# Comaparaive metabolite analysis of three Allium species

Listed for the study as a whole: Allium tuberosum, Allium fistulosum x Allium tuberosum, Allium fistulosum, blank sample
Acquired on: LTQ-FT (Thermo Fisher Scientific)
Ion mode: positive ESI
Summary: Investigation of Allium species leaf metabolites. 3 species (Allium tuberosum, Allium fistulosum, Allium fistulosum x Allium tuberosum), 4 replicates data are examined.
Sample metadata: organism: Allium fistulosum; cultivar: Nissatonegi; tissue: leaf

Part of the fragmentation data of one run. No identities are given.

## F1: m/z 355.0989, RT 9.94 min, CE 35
<pre>
(178.0610, 100);
(267.0194, 82);
(284.9592, 15);
(309.0106, 8);
(309.9434, 7);
(336.9199, 7);
(339.0835, 5)
</pre>

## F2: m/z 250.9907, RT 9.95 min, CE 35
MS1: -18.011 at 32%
<pre>
(136.0664, 7);
(174.1562, 7);
(180.0575, 10);
(205.0376, 13);
(207.0341, 8);
(209.1982, 9);
(210.0815, 6);
(222.8629, 10);
(233.0131, 54);
(234.9407, 100)
</pre>

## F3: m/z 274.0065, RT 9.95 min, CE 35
<pre>
(145.0833, 11);
(185.9532, 36);
(186.8780, 59);
(187.9760, 32);
(188.9630, 87);
(201.2211, 16);
(204.9582, 11);
(206.9864, 8);
(217.2178, 19);
(228.2422, 8);
(229.7751, 44);
(232.0921, 34);
(232.9609, 100);
(246.0138, 12);
(249.8771, 10);
(250.9082, 35);
(255.1818, 37);
(256.0995, 19)
</pre>

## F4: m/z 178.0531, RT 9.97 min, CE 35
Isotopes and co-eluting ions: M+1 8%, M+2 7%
<pre>
(88.0861, 100);
(114.1015, 5);
(160.0524, 33)
</pre>

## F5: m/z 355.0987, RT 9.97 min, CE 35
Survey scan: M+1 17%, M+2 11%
<pre>
(178.0573, 100);
(267.0977, 18)
</pre>

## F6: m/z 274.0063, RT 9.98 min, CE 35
<pre>
(146.0459, 15);
(149.1963, 12);
(163.0922, 18);
(185.1832, 8);
(186.0457, 30);
(186.9388, 61);
(188.1365, 32);
(189.0479, 100);
(217.2276, 17);
(228.1362, 9);
(229.8796, 25);
(231.0279, 9);
(231.9651, 26);
(232.9090, 71);
(244.9529, 8);
(250.7995, 27);
(255.2339, 39);
(256.1182, 25)
</pre>

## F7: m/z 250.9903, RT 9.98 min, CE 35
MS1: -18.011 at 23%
<pre>
(166.1675, 5);
(174.0887, 9);
(180.1573, 5);
(205.1783, 9);
(206.9827, 9);
(209.1017, 4);
(210.1196, 5);
(223.0505, 9);
(231.9738, 4);
(233.0699, 53);
(234.9412, 100);
(243.0669, 8)
</pre>

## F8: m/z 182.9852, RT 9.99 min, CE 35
<pre>
(141.9641, 100)
</pre>

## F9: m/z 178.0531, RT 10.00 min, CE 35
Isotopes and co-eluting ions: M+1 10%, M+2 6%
<pre>
(88.0539, 100);
(114.0966, 6);
(160.0980, 33)
</pre>

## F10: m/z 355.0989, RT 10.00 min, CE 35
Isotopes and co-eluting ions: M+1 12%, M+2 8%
<pre>
(178.1387, 100);
(266.9542, 67);
(284.9241, 11);
(309.1538, 5);
(310.0052, 6);
(339.1787, 5)
</pre>

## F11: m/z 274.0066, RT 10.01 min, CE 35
<pre>
(145.0595, 7);
(146.0563, 8);
(149.1878, 7);
(163.1707, 11);
(185.9736, 29);
(186.9907, 52);
(187.9947, 27);
(189.0031, 75);
(199.0111, 7);
(202.1072, 7);
(204.9236, 15);
(217.1541, 21);
(228.1406, 10);
(232.8629, 100);
(246.1124, 13);
(250.0607, 11);
(251.0134, 27);
(256.2633, 35)
</pre>

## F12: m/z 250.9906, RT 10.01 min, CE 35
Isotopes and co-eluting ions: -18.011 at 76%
<pre>
(174.1736, 10);
(180.2241, 9);
(205.0905, 15);
(206.9854, 13);
(209.1993, 5);
(210.0688, 8);
(223.0453, 8);
(232.9137, 63);
(234.9040, 100);
(243.1940, 7)
</pre>

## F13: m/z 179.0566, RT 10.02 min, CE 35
<pre>
(88.0648, 94);
(89.0536, 100);
(161.0284, 62)
</pre>

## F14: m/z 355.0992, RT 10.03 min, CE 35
<pre>
(178.0824, 81);
(267.0387, 100);
(284.9399, 21);
(292.8848, 5);
(309.1150, 10);
(309.9083, 9);
(336.8834, 8);
(339.1027, 9)
</pre>

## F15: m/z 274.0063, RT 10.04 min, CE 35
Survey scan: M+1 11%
<pre>
(145.0742, 19);
(185.9090, 40);
(186.9595, 100);
(188.0255, 28);
(188.9278, 97);
(202.0845, 13);
(202.9851, 18);
(204.0773, 16);
(204.9888, 15);
(228.0302, 18);
(229.9548, 43);
(231.0346, 16);
(232.0019, 33);
(232.9338, 100);
(246.1022, 12);
(250.8463, 31);
(255.3150, 20);
(256.2699, 47)
</pre>

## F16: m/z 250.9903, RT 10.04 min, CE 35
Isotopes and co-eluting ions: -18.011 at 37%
<pre>
(136.1007, 10);
(166.1701, 6);
(174.2187, 9);
(180.0918, 12);
(205.0829, 13);
(207.0169, 7);
(209.2583, 10);
(210.1703, 7);
(222.9786, 11);
(232.9523, 62);
(234.9153, 100);
(235.8705, 7);
(241.1271, 4);
(242.8634, 5)
</pre>

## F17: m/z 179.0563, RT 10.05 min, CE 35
<pre>
(88.0538, 100);
(89.0847, 97);
(115.0694, 8);
(133.0546, 5);
(160.9835, 67)
</pre>

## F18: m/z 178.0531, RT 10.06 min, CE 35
<pre>
(88.0355, 100);
(114.1267, 5);
(160.0952, 34)
</pre>

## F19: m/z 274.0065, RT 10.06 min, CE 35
<pre>
(145.0229, 19);
(163.0537, 33);
(186.9613, 87);
(188.0393, 54);
(189.0645, 100);
(201.2174, 22);
(218.2448, 12);
(228.0477, 29);
(229.9805, 47);
(231.2310, 28);
(232.2313, 35);
(232.9842, 84);
(246.0708, 49);
(255.1278, 71);
(256.0006, 67);
(259.0329, 28);
(260.1234, 12);
(265.0212, 16)
</pre>

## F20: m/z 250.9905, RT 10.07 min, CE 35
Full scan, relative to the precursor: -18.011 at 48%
<pre>
(136.1698, 6);
(166.1527, 5);
(174.0602, 9);
(180.0332, 5);
(205.0871, 12);
(207.0325, 5);
(209.1414, 7);
(209.9489, 4);
(222.9244, 10);
(233.0718, 54);
(234.9121, 100);
(243.1661, 6)
</pre>

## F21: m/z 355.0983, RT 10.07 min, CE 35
<pre>
(178.1289, 14);
(267.0502, 100);
(284.9536, 21);
(309.0137, 14);
(309.9109, 15);
(337.0562, 12);
(339.1444, 10)
</pre>

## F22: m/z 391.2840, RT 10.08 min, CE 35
<pre>
(149.0739, 100);
(167.0864, 22);
(279.0404, 26);
(372.9764, 7)
</pre>

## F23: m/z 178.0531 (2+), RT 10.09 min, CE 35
<pre>
(88.0371, 100);
(114.1562, 7);
(160.0361, 53)
</pre>

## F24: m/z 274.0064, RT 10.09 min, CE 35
<pre>
(173.1926, 23);
(186.9265, 63);
(188.8909, 68);
(201.8682, 30);
(203.1212, 36);
(204.8237, 29);
(216.8059, 23);
(217.8295, 29);
(228.1216, 33);
(229.1718, 25);
(230.0262, 81);
(232.0077, 25);
(232.8489, 97);
(234.0143, 26);
(245.8485, 100);
(251.0041, 77);
(256.3235, 87);
(258.9429, 33)
</pre>

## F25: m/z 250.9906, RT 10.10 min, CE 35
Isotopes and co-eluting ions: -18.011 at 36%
<pre>
(115.9208, 5);
(136.1489, 6);
(174.0652, 13);
(180.0813, 8);
(204.9020, 9);
(207.0671, 7);
(209.0618, 8);
(210.0608, 7);
(222.8841, 12);
(232.2253, 4);
(233.0372, 59);
(234.8962, 100);
(236.0457, 5);
(243.2077, 4)
</pre>

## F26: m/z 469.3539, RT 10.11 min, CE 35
<pre>
(274.0690, 16);
(292.9616, 12);
(335.1190, 19);
(335.9848, 34);
(337.1044, 14);
(353.2784, 13);
(360.8555, 27);
(378.8330, 30);
(405.1222, 11);
(414.6761, 10);
(422.8835, 100);
(423.9940, 25);
(424.9455, 18);
(427.8257, 24);
(440.4649, 22);
(450.8456, 48);
(452.9034, 36);
(453.8899, 27)
</pre>

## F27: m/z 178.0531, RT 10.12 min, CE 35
<pre>
(88.1696, 92);
(114.1147, 9);
(160.0507, 100)
</pre>

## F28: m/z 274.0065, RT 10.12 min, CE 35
<pre>
(131.9695, 19);
(162.9938, 20);
(171.1087, 23);
(186.9563, 52);
(187.8823, 21);
(189.0233, 26);
(202.2045, 23);
(210.1544, 20);
(228.0994, 26);
(230.0290, 74);
(232.2342, 53);
(232.9611, 75);
(246.2998, 33);
(250.9235, 25);
(255.3228, 95);
(256.1130, 100);
(259.1543, 35);
(265.2168, 23)
</pre>

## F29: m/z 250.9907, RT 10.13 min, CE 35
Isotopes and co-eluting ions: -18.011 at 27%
<pre>
(117.0510, 5);
(136.1395, 10);
(173.0452, 5);
(174.1101, 15);
(180.1292, 7);
(204.9935, 13);
(207.0731, 10);
(208.7808, 9);
(210.1165, 8);
(222.9119, 13);
(231.9730, 6);
(233.0529, 63);
(235.0154, 100);
(236.0015, 4);
(242.0188, 7);
(242.9987, 7)
</pre>

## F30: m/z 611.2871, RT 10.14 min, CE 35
<pre>
(195.1095, 15);
(196.1486, 5);
(236.1181, 6);
(365.2094, 7);
(366.1968, 11);
(368.1607, 4);
(369.2207, 10);
(397.2006, 40);
(398.2499, 98);
(399.1891, 17);
(436.1138, 6);
(437.0928, 14);
(448.1977, 46);
(449.2247, 100);
(450.2429, 21);
(578.2465, 29);
(579.3439, 8);
(593.3057, 4)
</pre>
